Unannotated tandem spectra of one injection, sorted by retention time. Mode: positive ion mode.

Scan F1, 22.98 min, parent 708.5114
strong (>30%): 439.2022 495.2653
medium (5-30%): 62.0450 87.0135 104.9081 136.9390 197.2246 251.1305 313.3542 356.1025 391.0350 498.4512 551.3241
weak (<5%): 78.9653

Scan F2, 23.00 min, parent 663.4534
strong (>30%): 439.2030 495.2656
medium (5-30%): 383.1407 551.3288
weak (<5%): 327.0782 363.1733

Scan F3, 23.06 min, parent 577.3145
strong (>30%): 236.0949
medium (5-30%): 86.0961 232.1543
weak (<5%): 132.1017 208.1009 218.0851 341.2431 346.1696 431.2561 467.2401

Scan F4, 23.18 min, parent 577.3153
strong (>30%): 236.0951
medium (5-30%): 86.0962 218.0844 232.1542
weak (<5%): 132.1011 208.0998 321.1832 341.2439 431.2555 467.2390

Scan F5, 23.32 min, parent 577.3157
strong (>30%): 86.0962 236.0949
medium (5-30%): 218.0836 232.1540
weak (<5%): 109.1003 132.1020 201.0575 208.1005 321.1856 341.2448 364.1785 431.2569 467.2415

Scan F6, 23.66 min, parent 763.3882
strong (>30%): 643.4373
medium (5-30%): 85.0159 102.8855 133.0882 157.8532 250.1192 356.3792 468.9650 585.3896 763.3943

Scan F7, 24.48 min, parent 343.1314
strong (>30%): 343.1325
medium (5-30%): 60.0071 63.0858 77.0899 89.0481 122.0043 127.9106 157.0700 168.9867 190.7753 265.2241 301.2455

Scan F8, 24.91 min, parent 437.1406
strong (>30%): 204.0450 205.0521 217.0521 218.0600 285.0090 297.0091
medium (5-30%): 191.0363 219.0679 232.0760 273.1148 274.1224 311.0251 353.0716 409.1188

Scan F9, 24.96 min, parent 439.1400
strong (>30%): 206.0401 207.0475 219.0472 220.0553 287.0042 299.0044 411.1143
medium (5-30%): 193.0324 221.0622 234.0720 276.1173 313.0187 355.0681 434.1296

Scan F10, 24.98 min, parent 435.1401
strong (>30%): 369.0815 389.1076 407.1183
medium (5-30%): 195.0104 267.0832 367.0663 387.0911 392.0979 412.1237 430.1346
weak (<5%): 269.0995 312.9471 351.0717 365.0727

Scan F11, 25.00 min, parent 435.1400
strong (>30%): 369.0819 389.1079 407.1187
medium (5-30%): 269.0987 365.0747 367.0671 387.0924 392.0958 412.1242 430.1346
weak (<5%): 195.0096 349.0536 351.0651 379.0859

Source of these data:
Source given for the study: environmental samples
Mass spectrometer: Q Exactive
Preparation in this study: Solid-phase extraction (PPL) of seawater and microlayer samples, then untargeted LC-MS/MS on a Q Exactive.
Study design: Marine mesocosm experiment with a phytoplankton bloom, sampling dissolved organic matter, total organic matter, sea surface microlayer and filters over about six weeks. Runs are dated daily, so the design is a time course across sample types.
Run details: extract: solid-phase extraction (PPL); material: filter; setting: seaspray mesocosm
Dataset: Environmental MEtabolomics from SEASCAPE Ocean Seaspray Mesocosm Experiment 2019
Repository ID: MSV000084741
